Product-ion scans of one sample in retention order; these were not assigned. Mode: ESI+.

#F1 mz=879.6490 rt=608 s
++++ [over 50%] | 451.3176
+++ [20 to 50%] | 452.3198	184.0725	879.6370	469.3273
++ [5 to 20%] | 453.3261	463.3042	470.3379	414.4290	377.3244	412.3285	411.3190	378.3198	268.1064	393.3141	877.5278	273.1317	355.0792

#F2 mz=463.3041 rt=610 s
++++ [over 50%] | 463.3024
++ [5 to 20%] | 378.3250	210.1898	461.2783	377.3214	351.7144	393.7808	191.7805	312.1958	129.0901	379.3171	160.1240	141.0559	157.1050	159.1187	184.0707

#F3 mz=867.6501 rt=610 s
++++ [over 50%] | 451.3175	439.3136	184.0737
+++ [20 to 50%] | 452.3248	867.6467	440.3181
++ [5 to 20%] | 457.3264	436.4066	104.1094	378.3268	377.3189	366.3209	441.3242	865.6253	400.4153	469.3315	865.5870	365.3205

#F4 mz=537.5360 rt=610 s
++++ [over 50%] | 282.2794
+++ [20 to 50%] | 537.5341
++ [5 to 20%] | 281.2973	299.3087	534.4565	210.1596	277.2060	283.2856	394.2506	300.3107	283.1783	177.0639	521.4355	535.3051	310.3150	535.4669	327.3395	311.3175

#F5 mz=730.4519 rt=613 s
++++ [over 50%] | 730.4485
+++ [20 to 50%] | 346.1628	184.0718	300.1633	728.5743	670.4308
++ [5 to 20%] | 288.1607	144.1024	306.1614	610.4105	328.1481	311.1424	357.2373	727.5572	612.4369	282.1439	663.4439	728.4942

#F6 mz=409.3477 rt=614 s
++++ [over 50%] | 409.3461
+++ [20 to 50%] | 271.2032	391.3361	293.2264	157.1006	185.1321	311.2368	109.0993
++ [5 to 20%] | 211.1466	225.1636	209.1301	253.1971	392.3397	171.1166	184.0759	183.1183	197.1299	229.1572

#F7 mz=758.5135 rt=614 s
++++ [over 50%] | 184.0730	758.5099
++ [5 to 20%] | 647.4544	535.3210	756.5433
+ [up to 5%] | 648.4595	756.4872	619.4883	616.5799	121.0990	333.1649	438.3604	738.5353	570.3201	185.0798	132.0993	756.6106	743.6091

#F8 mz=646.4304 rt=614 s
++++ [over 50%] | 646.4278	644.4119
+++ [20 to 50%] | 509.4524
++ [5 to 20%] | 584.3939	234.1483	280.1482	320.1505	205.0831	262.1418	632.4670	586.3989	472.2643	474.2847	207.1357	302.1417	643.5819	283.1249	235.1514

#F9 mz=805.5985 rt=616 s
++++ [over 50%] | 184.0734
++ [5 to 20%] | 621.5081	414.4311	277.1767	774.4860	185.0727	784.5882	803.5712
+ [up to 5%] | 803.4596	535.2134	803.6740	373.2380	790.5842	125.0015	477.3213	791.6112	622.5156	802.6616

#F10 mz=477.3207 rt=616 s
++++ [over 50%] | 477.3196
++ [5 to 20%] | 153.0541
+ [up to 5%] | 253.0675	365.1939	366.1937	154.0538	475.4980	475.3666	436.3387	181.0491	475.4025	217.1286	152.8522	211.0700	269.0874	301.1969	155.0876	184.0675

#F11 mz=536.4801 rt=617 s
++++ [over 50%] | 536.4754	282.2805	236.1297
+++ [20 to 50%] | 168.1382	210.1622	281.2944	150.1279
++ [5 to 20%] | 204.1407	169.1426	184.0726	252.1207	283.2833	181.1225	96.0570	477.3255	134.1045	123.0778	218.1213

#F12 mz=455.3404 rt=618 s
++++ [over 50%] | 153.0550
+++ [20 to 50%] | 283.1898	171.0654
++ [5 to 20%] | 154.0591	284.1946	172.0716
+ [up to 5%] | 453.3274	177.1246	183.1893	413.2681	229.1233	367.3420	275.8994	125.0594	163.1157	161.1332	453.2305	323.1954

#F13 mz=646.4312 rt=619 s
++++ [over 50%] | 646.4269
++ [5 to 20%] | 474.2816	586.4047	234.1508	644.4099	414.2596	216.1368	262.1436	526.3825	587.4133	535.3057	280.1528	242.1125
+ [up to 5%] | 362.1545	223.0954	284.1511	263.1482	335.1837

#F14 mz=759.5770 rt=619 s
++++ [over 50%] | 759.5756
+++ [20 to 50%] | 184.0745	647.4489
++ [5 to 20%] | 648.4536	477.3199	535.3245	185.0733	249.1887
+ [up to 5%] | 536.3226	277.1777	757.5150	429.2955	756.5099	459.1884	413.2698	207.1090	333.1673	367.3178

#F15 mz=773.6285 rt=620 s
++++ [over 50%] | 367.3187
+++ [20 to 50%] | 368.3212	429.2961	184.0732
++ [5 to 20%] | 369.3239	165.0988	185.0750	145.0972	477.3098	752.5420	168.0797	771.5767	590.5181
+ [up to 5%] | 770.5683	415.4413	253.9187	771.3882	318.2335

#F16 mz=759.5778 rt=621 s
++++ [over 50%] | 759.5728
+++ [20 to 50%] | 647.4468	184.0723
++ [5 to 20%] | 648.4443	536.3267	758.0313	535.3212
+ [up to 5%] | 413.2597	477.3107	368.3207	277.1846	199.1456	383.2426	185.0722	700.4816	367.3158	756.5189	478.3131

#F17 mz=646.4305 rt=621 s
++++ [over 50%] | 646.4277
+++ [20 to 50%] | 474.2794	644.4124
++ [5 to 20%] | 216.1404	234.1476	586.4066	587.4053	643.5778	280.1508	217.1284	475.2866	235.1317	177.0956	262.1432	333.1698	218.1532	535.3128	534.2914

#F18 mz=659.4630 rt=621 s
++++ [over 50%] | 659.4609
++ [5 to 20%] | 334.1211	657.4415	564.4622	367.3183	417.2683	184.0758	656.5726	353.2027	443.3254	317.1843	642.5013	657.3782	247.1446	315.0980	628.4288	122.0945	306.2017

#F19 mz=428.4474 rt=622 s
++++ [over 50%] | 428.4445
++ [5 to 20%] | 426.4324	191.1084	173.0976	175.1159	201.1293
+ [up to 5%] | 131.0832	413.3345	123.1164	184.0679	241.1676	149.1267	335.2690	411.3193	412.3241	409.3561	425.3438	426.2483

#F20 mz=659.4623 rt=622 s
++++ [over 50%] | 659.4626
++ [5 to 20%] | 417.2715	353.2063	599.4373	269.1485	161.1019	333.1423	564.4705	334.1315	548.3403	463.2775	547.3246	223.1480	489.3073	367.3178	445.2660	270.1629	357.2484

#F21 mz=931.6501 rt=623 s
++++ [over 50%] | 477.3190
+++ [20 to 50%] | 478.3211
++ [5 to 20%] | 479.3259	153.0551	927.6160	561.3892	259.1716
+ [up to 5%] | 184.0750	474.3560	472.3410	480.3257	207.1089	414.4221	365.1924	417.2964	198.1394	587.3750	400.4127

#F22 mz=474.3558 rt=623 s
++++ [over 50%] | 474.3544	171.0647	153.0555
+++ [20 to 50%] | 125.0595
++ [5 to 20%] | 365.1896	135.0447	472.3417	145.1045	417.3051	305.1715	172.0693	154.0583	107.0492	471.3432	252.1283	438.8851	126.0688	133.1046

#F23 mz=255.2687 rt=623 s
++++ [over 50%] | 255.2684
++ [5 to 20%] | 97.1029	111.1167	142.0518	171.1719
+ [up to 5%] | 253.2139	125.1328	253.2401	253.1734

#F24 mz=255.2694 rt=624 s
++++ [over 50%] | 255.2693
++ [5 to 20%] | 111.1161	97.1012	126.1336	253.1732	199.2019
+ [up to 5%] | 171.1205	253.2263	125.1346	235.1676

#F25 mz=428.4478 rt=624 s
++++ [over 50%] | 428.4461
++ [5 to 20%] | 426.4290	413.3351	191.1065	281.2406	426.3398
+ [up to 5%] | 95.0849	410.4490	411.3629	409.3379	119.0873	205.1572	145.0643	226.1679	389.9150	173.0954	147.1145	184.0696

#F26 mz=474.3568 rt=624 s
++++ [over 50%] | 474.3557
++ [5 to 20%] | 153.0577	171.0637
+ [up to 5%] | 472.3355	305.1713	362.2297	97.0263	125.0600	468.7889	471.2958	472.4642	383.3698	391.3395	305.1209	283.1895	135.0470	472.2607	154.0591

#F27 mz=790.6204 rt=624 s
++++ [over 50%] | 790.6155	184.0740
++ [5 to 20%] | 788.6001	104.1058	474.3566	477.3174	132.1022	125.0009	478.3162	337.1061	400.4150
+ [up to 5%] | 164.0078	788.5300	126.0599	401.4164	155.0857	178.1066	163.0764

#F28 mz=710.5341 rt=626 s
++++ [over 50%] | 184.0740	678.5035
+++ [20 to 50%] | 694.5248	278.2473	695.5364	532.4674	260.2360
++ [5 to 20%] | 679.5060	185.0781	707.4926	708.4964	243.2051	690.4537	124.9992	272.2669	413.2647	321.2484	274.2514

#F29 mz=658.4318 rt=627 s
++++ [over 50%] | 658.4269
++ [5 to 20%] | 292.1553	274.1458	228.1375	246.1476	546.3035	293.1555	486.2865	598.4078	247.1348	426.2614	256.1307
+ [up to 5%] | 219.1408	374.1605	655.5580	314.1365	317.1667	577.4556

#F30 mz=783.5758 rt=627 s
++++ [over 50%] | 393.2979	413.2656
+++ [20 to 50%] | 414.2679	391.2825	394.3003
++ [5 to 20%] | 184.0724	301.1422	415.2719	395.3062	392.2831
+ [up to 5%] | 302.1512	780.5432	281.1732	414.4265	474.3645	185.0802

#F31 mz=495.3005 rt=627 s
++++ [over 50%] | 495.3006
++ [5 to 20%] | 106.0626	149.0601	105.1062	397.2417	108.0833	413.2565	478.3779

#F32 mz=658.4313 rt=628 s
++++ [over 50%] | 658.4276
++ [5 to 20%] | 274.1440	598.4072	486.2803	292.1549	246.1496	228.1371	256.1328	546.2972	310.1640	599.4075	487.2901	247.1554	538.3888	293.1652	229.1225	247.1312	539.3918

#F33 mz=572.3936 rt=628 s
++++ [over 50%] | 572.3906
++ [5 to 20%] | 460.2644	202.1237	248.1270	400.2448	266.1373	512.3708	220.1373	317.1750	288.1206	203.1271	570.4319
+ [up to 5%] | 569.3010	175.1280	513.3668	182.1881	330.1250	555.3788

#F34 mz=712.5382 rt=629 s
++++ [over 50%] | 694.5245	184.0726	532.4724
+++ [20 to 50%] | 260.2373	695.5294	678.5035	679.5101
++ [5 to 20%] | 696.5303	243.2121	533.4766	261.2396	514.4695	515.4657	388.2063	368.3159	390.2001	125.0001	516.4699

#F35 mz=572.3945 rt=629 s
++++ [over 50%] | 572.3907
++ [5 to 20%] | 248.1277	400.2428	202.1237	460.2643	512.3704	220.1331
+ [up to 5%] | 317.1748	288.1236	249.1290	401.2463	266.1379	175.1084	348.1421	230.1140	174.1282	461.2685	193.1214

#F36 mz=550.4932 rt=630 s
++++ [over 50%] | 550.4915
+++ [20 to 50%] | 248.1293	266.1397	168.1392	202.1225	267.1397
++ [5 to 20%] | 150.1273	249.1300	548.4833	220.1317	174.1234	210.1608	147.1165	378.2595	182.1919	175.1125	212.1745	203.1264

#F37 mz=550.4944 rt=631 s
++++ [over 50%] | 550.4938	266.1375
+++ [20 to 50%] | 248.1277	168.1382	150.1273	378.2623	202.1229
++ [5 to 20%] | 140.0793	210.1587	249.1302	267.1430	548.4728	220.1304	175.1117	186.1500	203.1282	221.1214	243.1376

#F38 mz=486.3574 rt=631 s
++++ [over 50%] | 486.3555
++ [5 to 20%] | 374.2307
+ [up to 5%] | 262.1106	395.3690	398.3817	437.3282	148.1097	110.1025	175.1126	202.1192	391.3035	484.3592	375.2360	484.4852

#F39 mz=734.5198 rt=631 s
++++ [over 50%] | 734.5179
+++ [20 to 50%] | 184.0743	732.5822
++ [5 to 20%] | 365.1359	357.2411	271.0735	253.0698	163.0779	181.0520	720.4934	383.2011	495.3381	595.4511	209.1330	161.0601	731.4875	480.2901	730.5751

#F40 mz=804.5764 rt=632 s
++++ [over 50%] | 184.0734
++ [5 to 20%] | 804.5767	413.2620	802.6285	486.3507	414.2647	341.2641	185.0751	487.3544
+ [up to 5%] | 621.4998	159.1440	273.2226	628.5588	621.5380	414.4279	801.6143	133.1023	342.2604

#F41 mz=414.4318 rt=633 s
++++ [over 50%] | 414.4308
+ [up to 5%] | 301.1382	184.0762	211.1540	201.1688	143.0848	299.2743	396.4160	411.3486	172.1288	159.1222	412.3576	182.1519	187.1514	121.1001	175.1113	201.1264	105.0721

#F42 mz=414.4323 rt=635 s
++++ [over 50%] | 414.4305
++ [5 to 20%] | 184.0728
+ [up to 5%] | 396.3503	397.4259	108.0276	402.3196	396.4232	107.0830	119.0847	281.2387	412.3078	143.0852	197.0067	145.1051	394.4035	395.3475	213.1658	411.3446

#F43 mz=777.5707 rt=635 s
++++ [over 50%] | 777.5692
+++ [20 to 50%] | 184.0732
++ [5 to 20%] | 775.6125	775.5129	487.3546	313.1722	185.0816	159.1472	428.4443	774.5034	774.5900	592.5862
+ [up to 5%] | 774.6747	523.3538	775.4719	175.1083	762.5267	733.1732

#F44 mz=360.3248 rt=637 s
++++ [over 50%] | 360.3243
++ [5 to 20%] | 109.0968	358.3569	267.2702	184.0780

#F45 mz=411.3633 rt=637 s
++++ [over 50%] | 301.1370	409.3760	393.3544	109.1010	299.2408	185.1319	159.1179	252.1819	184.0739	253.1893	211.1493	81.8987	183.1177	392.3402	402.8383	395.3622
+++ [20 to 50%] | 271.2150	391.3381

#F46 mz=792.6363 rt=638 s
++++ [over 50%] | 792.6328	184.0734
+++ [20 to 50%] | 104.1054	790.6117	790.5607
++ [5 to 20%] | 132.1004	145.1351	178.1025	119.0873	185.0771	787.4662	788.6035	790.9637	607.4667	453.3248	789.6119	113.9673	273.1646

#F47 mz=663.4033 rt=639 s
++++ [over 50%] | 663.4028
++ [5 to 20%] | 603.3807	660.4597	659.4628	604.3833	661.4496	512.3246	155.1086	177.0878	599.4505
+ [up to 5%] | 511.3199	661.4840	184.0732	661.6096	572.3453	449.2755	223.1444	338.1836

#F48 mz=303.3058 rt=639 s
++++ [over 50%] | 212.2428
+++ [20 to 50%] | 301.1419	303.3093	171.1257	147.0858

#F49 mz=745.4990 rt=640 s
++++ [over 50%] | 745.4977	184.0745
+++ [20 to 50%] | 413.2657
++ [5 to 20%] | 685.4717	686.4825	491.3454	361.3339	663.4947	625.4485	552.3724	203.0602	410.3454	494.2822	743.6048	219.2089	238.2529	408.3038	428.4525

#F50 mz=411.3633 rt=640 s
++++ [over 50%] | 411.3604	393.3502
+++ [20 to 50%] | 159.1180	199.1469	239.1773	271.2050	184.0746	197.1342	211.1429	185.0731
++ [5 to 20%] | 185.1306	394.3576	131.0834	391.3362	240.1890	157.0973	173.1332	392.3338

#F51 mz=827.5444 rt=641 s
++++ [over 50%] | 184.0742
+++ [20 to 50%] | 827.5428
++ [5 to 20%] | 185.0782	825.5369	823.6949	825.5857	186.0763	381.2936	824.6432	437.2823	647.5725	824.5577
+ [up to 5%] | 155.1896	283.2618	517.3698	211.2030	721.5500	183.1086

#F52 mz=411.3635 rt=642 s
++++ [over 50%] | 411.3621
+++ [20 to 50%] | 393.3547
++ [5 to 20%] | 157.1026	197.1349	199.1465	184.0723	121.0990	159.1168	211.1493	213.1634	183.1205	239.1783	145.1021	155.0850	169.1008	171.1165	173.1314	143.0849

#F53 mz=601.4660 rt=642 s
++++ [over 50%] | 601.4645
++ [5 to 20%] | 302.2924	599.5309	599.3603	322.1653	598.5211	455.3273	599.4412	303.2870
+ [up to 5%] | 149.1345	541.4197	599.5661	249.1790	288.2664

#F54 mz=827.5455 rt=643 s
++++ [over 50%] | 184.0733
+++ [20 to 50%] | 827.5367
++ [5 to 20%] | 185.0786	186.0772	824.5779	823.6714	794.5501	825.4856	684.5300	381.3000	404.2768	458.1878	168.0825	825.6595	299.2021	383.1974	334.8759
+ [up to 5%] | 646.4871

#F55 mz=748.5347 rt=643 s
++++ [over 50%] | 748.5298
+++ [20 to 50%] | 746.6025	184.0740	734.5117
++ [5 to 20%] | 746.5083	745.5476	593.4766	745.4862	564.5407	195.1360	128.0642	505.7293	735.4960	117.0754	357.2390	666.4498	153.1009	182.1842

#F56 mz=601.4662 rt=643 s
++++ [over 50%] | 601.4631
++ [5 to 20%] | 434.2869	322.1664	337.0998	598.5717	421.2559	333.1677	599.5568	599.4347	189.1457	599.3564	288.2727	163.1143	135.1154
+ [up to 5%] | 555.4531	276.1645

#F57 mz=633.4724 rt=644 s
++++ [over 50%] | 633.4687
++ [5 to 20%] | 615.3906	631.4284	155.9638	630.6368	321.2585	433.0139	308.2664	630.5114
+ [up to 5%] | 171.0590

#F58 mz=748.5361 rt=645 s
++++ [over 50%] | 748.5335
++ [5 to 20%] | 746.6068	184.0707
+ [up to 5%] | 735.5225	734.5146	334.2675	356.2495	593.4922	289.1905	413.2619	495.3352	280.3024	320.2536	568.4663	586.4641	144.1078	400.4191	480.2868

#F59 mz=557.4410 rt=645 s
++++ [over 50%] | 557.4379
++ [5 to 20%] | 473.4120	109.1010	555.4468	285.2362	119.0882	542.5002	555.3400	555.3790	399.3293	537.5364	554.5322

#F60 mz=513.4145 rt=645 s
++++ [over 50%] | 513.4149
++ [5 to 20%] | 511.4025
+ [up to 5%] | 453.7894	511.3616	86.0575	165.0281	494.4636	213.1324	204.8127	494.4990	213.1934	255.2306	318.7959	336.7939

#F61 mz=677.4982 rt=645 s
++++ [over 50%] | 677.4958
++ [5 to 20%] | 675.4641	674.4554	239.0909	663.4572	191.0706	495.2803	184.0734	421.2583	221.0816
+ [up to 5%] | 297.0960	335.2246	244.1216	674.5541	237.2248	310.2241	313.1793	477.3260

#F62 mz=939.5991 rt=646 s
++++ [over 50%] | 939.5948
+ [up to 5%] | 472.2388	415.1745	527.2958	935.6512	936.6526	564.2355	471.2314	528.3085	219.1758	416.1743	694.3721	750.4221	184.0748	934.6229	661.4086	583.2576	582.2294

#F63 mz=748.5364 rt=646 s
++++ [over 50%] | 748.5326
++ [5 to 20%] | 746.6074	184.0744
+ [up to 5%] | 320.2578	734.5120	568.4676	745.5237	735.5093	408.3022	288.1971	582.2421	563.4755	744.5745	217.1198	471.2365	709.3759	746.5195	357.2428

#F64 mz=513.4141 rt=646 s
++++ [over 50%] | 513.4116
++ [5 to 20%] | 511.3319
+ [up to 5%] | 511.3910	152.1449	344.1135	495.3783	489.7932	283.2635

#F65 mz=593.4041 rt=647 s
++++ [over 50%] | 593.4036	591.3839
++ [5 to 20%] | 590.4422	213.0759	591.4447	311.3100	533.3809	464.3124	184.0733	191.1694	211.0605	281.1370	149.0593	479.2634	421.2498	533.4523	249.1078
+ [up to 5%] | 214.0801

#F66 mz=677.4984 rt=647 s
++++ [over 50%] | 677.4954
++ [5 to 20%] | 675.4658	674.4626
+ [up to 5%] | 294.1333	675.5872	551.3610	153.0564	421.2541	115.0846	239.0910	335.2141	664.4559	186.0855	296.1309	341.3080	95.0849	199.1715	237.0749

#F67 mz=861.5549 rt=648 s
++++ [over 50%] | 415.1747	471.2371	527.2999	693.3596
+++ [20 to 50%] | 749.4214	528.3001	637.2988	731.4167	861.5526	416.1773	472.2392	163.1122	694.3666	619.2903
++ [5 to 20%] | 675.3528	750.4278	149.0585	184.0728

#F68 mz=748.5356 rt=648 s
++++ [over 50%] | 748.5335
++ [5 to 20%] | 746.6104	184.0722
+ [up to 5%] | 320.2587	471.2402	415.1752	527.2974	378.2749	735.5061	185.0491	187.1132	637.2997	288.1931	744.5551	746.5151	744.6119	155.1847	345.2322

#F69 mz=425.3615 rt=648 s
++++ [over 50%] | 425.3593
+ [up to 5%] | 107.0911

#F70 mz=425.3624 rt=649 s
++++ [over 50%] | 425.3599
+ [up to 5%] | 184.0704	423.1869	159.8647	211.0845	97.1105	423.2416	409.3103	422.3452

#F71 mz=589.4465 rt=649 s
++++ [over 50%] | 589.4429
++ [5 to 20%] | 213.0778	479.2569
+ [up to 5%] | 367.1421	364.1795	587.4772	337.1561	156.0738	211.0593	574.5328	215.0922	136.0716	421.2493	464.3123	183.0682	353.2675	587.4308	307.1134

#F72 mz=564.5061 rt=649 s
++++ [over 50%] | 564.5099
+++ [20 to 50%] | 168.1396
++ [5 to 20%] | 210.1594	441.3202	150.1254	142.9396	562.5222	173.1300	562.4924	184.0740	561.3997	131.0850	533.7645	562.3971
+ [up to 5%] | 546.4962	476.3783	524.5112	523.2985

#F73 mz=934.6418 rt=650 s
++++ [over 50%] | 934.6348	415.1715	184.0717	527.3057	471.2383
+++ [20 to 50%] | 528.3042	472.2365	416.1780	749.4142	639.4244	693.3690	742.0201	932.5883	675.3669	731.4082	125.0325	661.4023	750.4399

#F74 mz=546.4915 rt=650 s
++++ [over 50%] | 168.1382	419.2726	150.1272	546.4950	544.5052	108.0792	544.4686
+++ [20 to 50%] | 543.3893	543.5408	210.2086	98.0830	501.8583	107.0896	210.1629	543.3004	112.0481	543.4664	528.4744

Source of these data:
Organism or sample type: Cyanobacteria
Mass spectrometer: maXis
Preparation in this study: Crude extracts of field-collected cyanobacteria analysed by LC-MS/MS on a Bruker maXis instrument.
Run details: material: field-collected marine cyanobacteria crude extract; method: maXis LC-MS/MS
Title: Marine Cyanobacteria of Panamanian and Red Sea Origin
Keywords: cyanobacteria
Accession: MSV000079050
